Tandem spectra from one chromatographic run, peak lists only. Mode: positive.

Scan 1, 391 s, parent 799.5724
128.956: 8
140.069: 7
184.074: 100
185.074: 17
226.951: 10
306.036: 7
322.867: 7
343.216: 10
353.190: 7
355.275: 18
373.271: 9
375.035: 7
390.150: 7
390.873: 14
392.776: 7
452.700: 8
488.817: 7
586.353: 7
757.974: 7
763.907: 8
790.978: 8
796.615: 8

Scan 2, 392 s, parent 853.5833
90.977: 23
140.067: 27
174.960: 11
210.089: 9
226.955: 25
264.268: 10
310.933: 29
314.152: 11
378.911: 22
379.925: 19
388.865: 14
437.189: 13
524.308: 11
553.383: 17
574.567: 10
670.609: 22
671.608: 13
794.605: 34
849.549: 11
850.667: 29
851.693: 12
853.590: 100

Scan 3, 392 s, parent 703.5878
90.976: 7
104.111: 4
158.965: 13
167.103: 5
184.075: 100
226.951: 37
362.928: 5
367.282: 4
394.852: 4
501.188: 5
562.513: 5

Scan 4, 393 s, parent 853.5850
158.961: 11
174.953: 13
193.096: 8
200.950: 11
286.098: 7
310.919: 9
310.943: 10
315.125: 7
328.918: 7
336.931: 9
380.924: 8
388.878: 8
408.935: 7
506.035: 10
583.322: 7
670.611: 11
671.457: 7
691.057: 8
717.282: 8
794.595: 11
850.683: 8
853.589: 100

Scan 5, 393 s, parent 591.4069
128.951: 13
144.082: 9
184.893: 7
226.957: 8
233.150: 8
250.884: 10
252.158: 7
252.873: 9
267.064: 8
270.886: 10
290.283: 7
303.237: 11
320.100: 8
338.883: 7
343.224: 10
352.802: 8
412.159: 7
420.175: 7
453.268: 14
465.234: 11
490.351: 9
591.406: 100

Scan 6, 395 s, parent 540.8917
85.031: 15
86.101: 32
105.068: 21
200.953: 100
208.010: 15
241.975: 17
243.990: 21
257.043: 14
272.853: 15
277.840: 15
294.864: 19
334.799: 16
338.957: 16
339.203: 16
341.213: 41
344.128: 16
407.245: 18
409.198: 19
437.180: 15
438.276: 15
538.283: 14
538.325: 14

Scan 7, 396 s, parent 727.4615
128.956: 8
146.981: 12
184.075: 13
200.950: 10
203.072: 8
226.953: 17
263.192: 7
275.053: 8
323.178: 9
356.857: 6
357.088: 8
388.236: 8
436.884: 8
455.950: 7
523.199: 7
527.229: 7
534.191: 8
542.500: 24
666.485: 10
717.859: 7
725.541: 9
727.463: 100

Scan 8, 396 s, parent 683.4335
86.095: 5
117.098: 6
119.088: 6
128.955: 7
158.959: 4
184.902: 7
230.120: 5
247.843: 4
270.034: 4
302.220: 4
315.197: 4
339.327: 5
344.220: 6
345.240: 14
362.925: 4
364.908: 5
381.301: 4
411.943: 6
501.149: 4
546.347: 6
633.369: 4
683.436: 100

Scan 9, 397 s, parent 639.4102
83.063: 3
91.980: 3
104.109: 4
117.092: 3
158.963: 4
184.076: 5
224.871: 4
245.227: 3
283.026: 4
298.973: 3
301.146: 4
310.834: 3
314.243: 4
339.219: 3
344.993: 3
352.835: 3
361.240: 4
386.167: 4
421.078: 3
429.789: 3
515.008: 3
639.408: 100

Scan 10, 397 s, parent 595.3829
111.041: 6
123.042: 6
140.957: 5
167.057: 5
184.888: 10
200.954: 12
214.977: 6
226.881: 5
265.227: 4
299.068: 5
344.224: 5
344.887: 4
406.761: 5
466.739: 4
509.274: 7
510.242: 4
541.404: 4
586.271: 5
591.155: 5
592.891: 4
593.409: 4
595.382: 100

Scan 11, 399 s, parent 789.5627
90.981: 6
125.001: 5
158.965: 4
174.954: 17
184.075: 48
185.078: 4
218.042: 5
242.942: 13
269.994: 4
310.922: 7
312.833: 4
321.876: 5
346.195: 5
378.919: 12
383.845: 5
415.280: 5
475.304: 6
515.040: 5
631.168: 7
745.006: 6
787.578: 6
789.563: 100

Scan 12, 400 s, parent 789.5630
118.977: 4
174.098: 4
184.074: 38
200.957: 5
244.981: 5
252.876: 4
310.921: 10
378.919: 4
397.257: 5
397.291: 4
407.282: 5
415.280: 5
416.293: 6
446.804: 4
446.901: 7
474.765: 4
564.146: 5
606.569: 5
628.418: 4
747.223: 4
764.042: 4
789.563: 100

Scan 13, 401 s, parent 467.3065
128.957: 28
168.897: 11
177.871: 5
192.039: 11
200.950: 5
213.047: 8
222.867: 8
284.832: 10
289.033: 19
313.152: 9
344.234: 6
354.338: 10
384.760: 6
391.297: 9
403.847: 12
407.159: 8
407.323: 8
464.426: 6
465.232: 6
467.304: 100

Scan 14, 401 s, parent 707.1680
86.098: 7
124.999: 13
158.965: 7
160.966: 6
174.957: 7
184.074: 100
226.952: 11
232.917: 4
282.287: 4
298.911: 4
325.807: 4
356.087: 4
360.028: 4
428.771: 5
437.214: 6
437.253: 4
539.894: 5
570.721: 4
680.748: 5
704.455: 5
704.654: 5
707.177: 54

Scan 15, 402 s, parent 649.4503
86.098: 10
150.053: 8
158.967: 12
159.119: 9
174.955: 12
184.064: 10
190.949: 11
191.185: 10
192.995: 8
195.048: 9
200.950: 8
212.137: 8
305.082: 8
306.882: 9
324.999: 10
337.163: 14
367.284: 8
393.233: 9
560.889: 8
647.314: 8
647.438: 14
649.448: 100

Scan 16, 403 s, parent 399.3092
90.975: 7
94.073: 6
128.953: 9
184.888: 12
191.001: 8
194.012: 6
214.940: 10
242.005: 6
252.186: 9
275.203: 8
287.124: 11
298.276: 59
305.278: 5
309.951: 10
360.280: 6
368.930: 7
375.913: 9
379.334: 14
399.308: 100

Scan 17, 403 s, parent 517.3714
83.060: 7
104.108: 6
119.055: 6
128.955: 5
134.083: 6
175.028: 7
184.078: 10
185.890: 6
211.044: 6
211.962: 6
222.112: 6
223.887: 9
224.161: 6
225.048: 5
284.265: 5
296.818: 7
309.210: 7
403.137: 5
477.280: 6
479.272: 11
515.299: 7
517.371: 100

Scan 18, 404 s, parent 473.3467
132.986: 6
142.034: 8
158.971: 7
176.123: 7
186.937: 7
195.004: 5
200.950: 28
206.166: 6
213.059: 7
226.906: 10
260.118: 9
284.271: 6
284.816: 9
292.890: 8
312.290: 11
326.168: 7
335.194: 4
374.304: 6
471.318: 4
473.349: 100

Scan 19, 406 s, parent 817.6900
86.096: 10
90.978: 6
158.963: 12
184.076: 100
185.080: 6
186.075: 5
252.877: 6
264.270: 5
376.891: 4
546.357: 4
570.716: 4
782.957: 4

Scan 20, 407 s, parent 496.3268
80.950: 8
90.977: 88
116.086: 12
117.090: 6
151.039: 7
158.965: 60
178.903: 9
184.073: 32
226.877: 9
226.951: 100
251.130: 12
257.188: 9
259.956: 6
264.868: 9
293.125: 7
305.297: 16
309.169: 9
311.295: 8
426.801: 9
437.262: 8
493.373: 7
496.329: 76

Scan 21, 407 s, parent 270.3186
81.071: 3
116.106: 4
135.078: 5
147.099: 5
184.201: 6
184.992: 4
186.225: 43
187.224: 5
201.129: 5
270.316: 100

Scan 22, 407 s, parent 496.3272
80.950: 7
83.061: 18
84.064: 9
90.977: 34
104.109: 16
132.988: 7
142.950: 7
158.967: 69
159.965: 6
184.073: 42
196.064: 7
226.953: 80
240.903: 9
263.186: 8
290.114: 9
314.201: 8
314.280: 7
419.006: 9
453.256: 8
493.328: 9
494.272: 14
496.328: 100

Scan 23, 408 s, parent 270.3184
85.099: 5
87.045: 4
89.057: 4
102.127: 5
140.030: 5
144.924: 3
172.091: 6
182.901: 5
186.223: 35
187.224: 4
218.865: 6
232.966: 6
254.250: 7
270.318: 100

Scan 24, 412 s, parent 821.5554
90.976: 13
184.075: 31
186.083: 4
226.888: 4
226.958: 6
277.113: 4
310.914: 3
310.939: 3
320.880: 4
335.963: 3
388.796: 5
389.162: 4
394.924: 3
413.267: 5
479.203: 4
484.195: 4
569.153: 3
638.615: 5
642.580: 4
643.582: 4
690.402: 4
821.555: 100

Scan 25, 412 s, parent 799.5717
90.977: 6
184.074: 32
200.951: 9
227.956: 6
245.156: 6
273.186: 5
320.862: 6
337.250: 7
355.263: 100
356.267: 35
373.276: 10
374.273: 4
457.181: 4
796.543: 4

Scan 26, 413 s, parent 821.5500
86.097: 4
175.032: 4
184.074: 37
200.950: 9
206.899: 4
226.951: 7
282.283: 5
310.931: 5
325.097: 4
362.942: 6
412.854: 5
433.313: 4
472.883: 4
500.184: 5
638.603: 7
639.625: 4
655.386: 4
749.499: 6
754.989: 4
803.008: 5
817.028: 4
821.554: 100

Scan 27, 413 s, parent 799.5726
90.980: 13
158.967: 8
184.075: 56
185.075: 6
200.954: 18
201.169: 6
226.954: 22
252.876: 7
320.864: 10
335.227: 7
337.252: 15
355.264: 100
356.267: 25
357.273: 6
373.273: 5
388.853: 10
390.871: 5
404.927: 5
456.838: 5
524.824: 9
727.528: 6
728.536: 6

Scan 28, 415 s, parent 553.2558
95.085: 2
101.073: 3
149.026: 2
177.113: 3
198.975: 8
226.949: 4
237.910: 3
264.276: 3
302.810: 3
371.255: 3
415.225: 3
419.183: 3
420.191: 5
421.374: 3
459.278: 2
461.199: 3
493.281: 2
550.343: 3
550.633: 23
551.634: 14
551.708: 3
553.254: 100

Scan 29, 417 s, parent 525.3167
90.979: 39
174.145: 9
184.888: 19
186.886: 10
197.075: 15
252.881: 11
261.134: 9
278.240: 12
283.259: 16
325.217: 46
351.178: 9
352.297: 11
455.207: 8
455.319: 16
456.291: 17
457.329: 100
457.397: 9
458.337: 45
474.293: 9
475.330: 12
522.591: 32
523.274: 9

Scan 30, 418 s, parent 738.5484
90.980: 6
128.955: 4
158.963: 5
166.068: 4
184.074: 4
200.953: 9
226.949: 5
239.017: 3
264.930: 5
325.203: 4
341.024: 4
377.257: 4
389.255: 3
400.275: 5
674.509: 8
683.486: 5
691.503: 6
711.651: 4
735.495: 12
736.416: 8
736.527: 8
738.550: 100

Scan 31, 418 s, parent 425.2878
84.042: 9
90.977: 24
104.991: 10
110.073: 9
113.035: 8
117.032: 9
117.053: 11
119.088: 9
121.103: 10
143.000: 11
167.102: 8
171.988: 11
184.887: 16
186.917: 9
255.089: 10
264.260: 11
307.144: 12
312.290: 16
316.129: 11
359.105: 10
389.211: 8
425.284: 100

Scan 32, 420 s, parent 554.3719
88.043: 4
91.057: 4
123.118: 6
158.965: 13
200.956: 10
216.924: 7
226.950: 9
252.273: 5
264.271: 14
265.273: 5
283.273: 6
298.050: 4
311.298: 14
352.904: 3
370.172: 4
381.078: 5
417.345: 4
505.339: 3
551.355: 5
551.570: 3
551.633: 11
554.371: 100

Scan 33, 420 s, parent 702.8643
90.977: 13
158.965: 22
184.074: 45
185.078: 7
226.952: 100
227.960: 8
294.945: 9
362.929: 15

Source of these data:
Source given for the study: multiple bacteria species
Instrument: maXis
Extract: methanol
Time: 72 h anaerobic incubation
Method: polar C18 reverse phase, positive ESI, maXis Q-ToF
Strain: Clostridium sp. KLE 1755
Medium: fecal culture medium with bile salts
Material: bacterial culture
Project: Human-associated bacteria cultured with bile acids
